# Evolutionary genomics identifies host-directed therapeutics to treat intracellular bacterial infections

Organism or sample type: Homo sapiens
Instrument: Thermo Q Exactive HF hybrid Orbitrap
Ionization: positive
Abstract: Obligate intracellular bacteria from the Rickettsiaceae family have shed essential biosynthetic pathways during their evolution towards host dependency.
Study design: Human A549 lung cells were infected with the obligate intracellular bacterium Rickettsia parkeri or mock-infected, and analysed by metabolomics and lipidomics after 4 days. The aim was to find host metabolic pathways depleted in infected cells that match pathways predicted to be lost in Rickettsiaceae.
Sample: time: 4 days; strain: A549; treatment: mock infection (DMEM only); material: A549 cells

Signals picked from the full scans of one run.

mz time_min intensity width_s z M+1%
804.6479 7.08 7.6e5 6 1 60
1238.0504 7.09 4.6e6 5 1 87
837.6829 7.09 4.6e6 5 1 52
579.5356 7.09 3.2e6 11 1 42
596.5620 7.09 2.6e6 9 1 43
553.5197 7.09 2.6e6 6 - -
621.5445 7.09 1.9e6 8 1 41
714.6038 7.09 1.7e6 6 1 50
806.6064 7.09 1.4e6 5 - -
603.5348 7.09 5.8e6 8 1 47
1196.0402 7.09 1.4e6 5 1 83
300.1447 7.09 1.3e6 9 - -
659.5019 7.10 3.7e6 8 1 49
1264.0628 7.10 2.6e6 8 1 82
825.6572 7.10 1.8e6 6 - -
666.5667 7.10 1.4e6 5 1 50
602.5209 7.10 8.5e5 6 - -
561.5250 7.11 1.2e6 9 - -
236.1677 7.11 8.5e5 15 - -
1222.0545 7.11 1.1e6 6 1 82
1497.9605 7.11 7.9e5 6 1 63
301.7888 7.12 1.1e6 3 - -
601.5172 7.13 1.6e6 9 - -
652.6726 7.13 1.4e6 37 - -
832.6641 7.14 7.4e6 6 1 51
620.5982 7.14 6.3e6 6 1 50
792.6687 7.14 2.8e6 6 1 63
602.5878 7.14 2.3e6 6 1 51
642.5803 7.14 1.4e6 7 1 40
766.6553 7.14 1.4e6 5 1 56
1496.9577 7.14 8.3e5 5 - -
1513.9841 7.14 7.6e5 6 1 89
744.5909 7.14 2.0e6 15 - -
786.6729 7.14 1.9e6 6 - -
576.5718 7.14 1.7e6 5 1 52
634.6141 7.14 1.7e6 5 1 43
630.6165 7.14 1.2e6 19 1 56
301.7924 7.14 1.1e6 4 - -
616.5648 7.14 1.0e6 4 1 31
594.5826 7.15 4.8e6 5 1 41
722.6668 7.16 1.1e6 10 - -
667.6045 7.16 9.5e5 4 - -
838.6704 7.16 7.5e5 4 - -
604.6027 7.16 9.7e5 5 1 46
804.5894 7.16 8.8e5 5 1 50
806.6490 7.17 2.9e6 6 1 53
578.5878 7.17 2.6e6 5 1 48
365.3052 7.18 8.9e5 7 1 27
902.7002 7.18 7.4e5 4 1 52
849.6855 7.19 2.4e6 5 - -
842.7185 7.19 1.4e6 7 1 31
859.7311 7.19 7.8e5 4 - -
824.6170 7.19 7.5e6 5 1 55
830.6632 7.19 4.5e6 8 1 47
774.6385 7.19 4.1e6 6 1 50
876.6869 7.19 3.4e6 5 1 58
677.5480 7.19 1.6e6 5 - -
1293.8789 7.19 1.2e6 5 - -
301.7957 7.19 1.0e6 5 - -
758.5702 7.19 9.5e5 16 1 58
672.5930 7.20 6.0e6 6 1 51
655.5666 7.20 2.2e6 5 1 66
764.5750 7.21 6.0e6 39 - -
808.6217 7.21 1.7e6 7 1 60
691.6751 7.21 8.5e5 5 1 65
852.6845 7.21 9.6e6 7 - -
823.6686 7.21 8.8e6 5 1 52
628.6035 7.21 8.7e6 5 1 47
846.6744 7.21 8.1e6 5 1 57
646.5785 7.21 5.3e6 6 - -
826.6309 7.21 3.8e6 11 - -
1152.7991 7.21 3.1e6 5 1 72
733.7191 7.21 3.0e6 5 1 49
629.5514 7.21 2.8e6 6 1 47
538.5573 7.21 1.8e6 5 1 38
770.6063 7.21 1.4e6 11 - -
1294.8814 7.21 1.0e6 4 1 39
836.7019 7.21 9.6e5 4 1 62
678.5510 7.21 8.2e5 5 1 29
876.6459 7.21 7.7e5 6 1 60
668.5958 7.22 6.3e6 5 1 47
704.6670 7.22 2.8e6 5 1 51
747.7342 7.22 2.4e6 6 1 55
822.6357 7.22 2.0e6 7 - -
690.6514 7.22 8.0e5 5 - -
698.6081 7.23 8.9e5 6 1 63
647.5819 7.24 2.5e6 5 1 22
651.5329 7.24 2.1e6 5 1 41
655.5281 7.24 1.9e6 5 1 51
858.7118 7.24 1.2e6 7 - -
822.5983 7.24 9.3e5 9 - -
650.5725 7.24 4.2e6 6 1 39
611.5424 7.24 7.4e5 8 - -
827.6337 7.25 1.3e6 13 - -
827.6699 7.26 9.3e6 5 - -
860.6403 7.26 1.6e6 7 1 46
856.6794 7.26 7.3e6 8 1 49
784.6215 7.26 3.8e6 6 1 44
848.6519 7.26 1.6e6 5 1 52
650.6084 7.26 1.6e6 6 1 42
771.6103 7.26 8.1e5 12 - -
632.5986 7.27 8.3e5 7 - -
801.6550 7.28 7.3e6 3 - -
835.7106 7.28 7.3e5 6 - -
920.7107 7.29 3.4e6 9 1 63
798.6356 7.29 1.9e6 5 1 57
857.7184 7.29 8.7e5 4 - -
709.5159 7.29 8.4e5 7 - -
672.6281 7.29 7.8e5 14 - -
688.5881 7.31 7.4e6 5 1 47
836.6589 7.31 4.4e6 6 1 55
796.6659 7.31 3.2e6 6 1 54
882.6952 7.31 3.1e6 7 1 51
693.5441 7.31 3.0e6 4 1 44
850.6680 7.31 2.9e6 9 1 55
634.6134 7.31 9.3e5 6 - -
708.5131 7.31 8.8e5 21 - -
853.6856 7.32 5.8e6 17 1 49
860.7220 7.32 3.4e6 6 1 44
622.5777 7.32 8.1e5 7 1 53
1162.8192 7.33 8.3e5 5 1 82
824.6498 7.34 7.9e6 6 1 50
782.6066 7.34 4.0e6 5 1 44
808.6224 7.34 1.7e6 6 1 56
886.7371 7.34 8.6e5 5 1 58
671.5224 7.35 1.2e6 4 1 60
666.5672 7.35 6.5e6 5 1 48
529.4622 7.35 5.6e6 4 1 41
1136.8041 7.35 5.1e6 5 1 76
473.3992 7.35 1.3e6 4 1 39
1153.8315 7.35 1.2e6 6 1 67
301.7886 7.35 7.3e5 6 - -
605.5507 7.35 7.3e5 7 - -
1158.7858 7.36 2.0e6 5 1 65
694.5982 7.36 1.5e6 4 1 50
990.7456 7.36 1.0e6 5 - -
626.5725 7.36 8.8e5 4 - -
668.5972 7.37 3.4e6 6 1 50
628.6034 7.37 3.3e6 6 1 52
878.7011 7.37 2.6e6 8 1 60
733.7189 7.37 1.8e6 5 1 61
651.6517 7.37 1.3e6 6 - -
624.6416 7.37 1.2e6 35 - -
786.6825 7.37 8.0e5 5 1 51
747.7341 7.38 1.6e6 5 1 57
680.7034 7.38 7.1e6 5 1 50
694.7192 7.38 6.8e6 6 1 52
638.6567 7.38 2.6e6 8 1 42
363.2895 7.38 8.2e5 6 1 22
666.6878 7.39 1.9e6 25 1 46
615.5810 7.39 9.9e5 5 1 42
685.5175 7.40 2.6e6 6 1 34
692.6186 7.40 2.3e6 6 1 51
748.6822 7.40 1.5e6 6 1 52
647.5631 7.40 1.2e6 6 1 47
643.5281 7.40 3.4e6 5 - -
695.5594 7.42 2.2e6 6 1 51
844.6533 7.42 1.2e6 4 1 61
650.6068 7.42 7.7e5 7 1 46
944.7115 7.43 1.3e6 7 1 56
677.5485 7.44 3.7e6 4 1 50
780.5902 7.44 1.6e6 4 1 45
848.6893 7.44 1.5e6 7 - -
655.5669 7.45 3.1e6 5 1 44
666.6390 7.45 1.5e6 6 1 53
857.7164 7.45 8.4e5 7 - -
700.6257 7.45 8.0e5 4 1 49
693.5229 7.45 7.3e5 4 1 55
820.6650 7.45 2.0e6 4 1 56
686.6066 7.45 1.6e6 4 1 55
653.5489 7.45 1.3e6 4 1 43
721.7185 7.45 8.5e5 5 1 54
692.6668 7.45 7.8e5 4 1 52
735.7341 7.45 7.5e5 5 1 49
637.5572 7.45 7.2e5 5 - -
634.6142 7.46 5.7e6 4 1 44
656.5966 7.46 1.6e6 4 1 38
652.5888 7.46 1.2e6 9 - -
660.5915 7.46 1.2e6 2 1 39
772.6590 7.46 9.2e5 6 1 54
803.7029 7.47 4.3e6 5 1 59
648.5933 7.47 3.3e6 5 1 45
616.6047 7.47 1.9e6 5 1 55
631.5669 7.47 1.8e6 5 1 42
849.6918 7.47 8.6e5 8 - -
863.6984 7.48 7.9e6 4 1 50
894.6951 7.48 5.8e6 6 1 58
946.7244 7.48 8.6e5 9 1 50
866.6612 7.48 2.2e6 9 1 60
903.7388 7.48 1.4e6 6 - -
608.5991 7.48 1.2e6 5 1 51
790.6672 7.48 9.0e5 4 - -
922.7173 7.48 8.8e5 3 - -
886.7380 7.48 8.3e5 3 - -
814.6322 7.49 1.4e6 9 - -
899.7668 7.49 8.0e5 3 1 83
1000.7666 7.49 7.3e5 3 - -
798.6828 7.50 6.6e6 5 1 48
638.6094 7.50 4.6e6 5 1 53
827.7037 7.50 3.8e6 5 - -
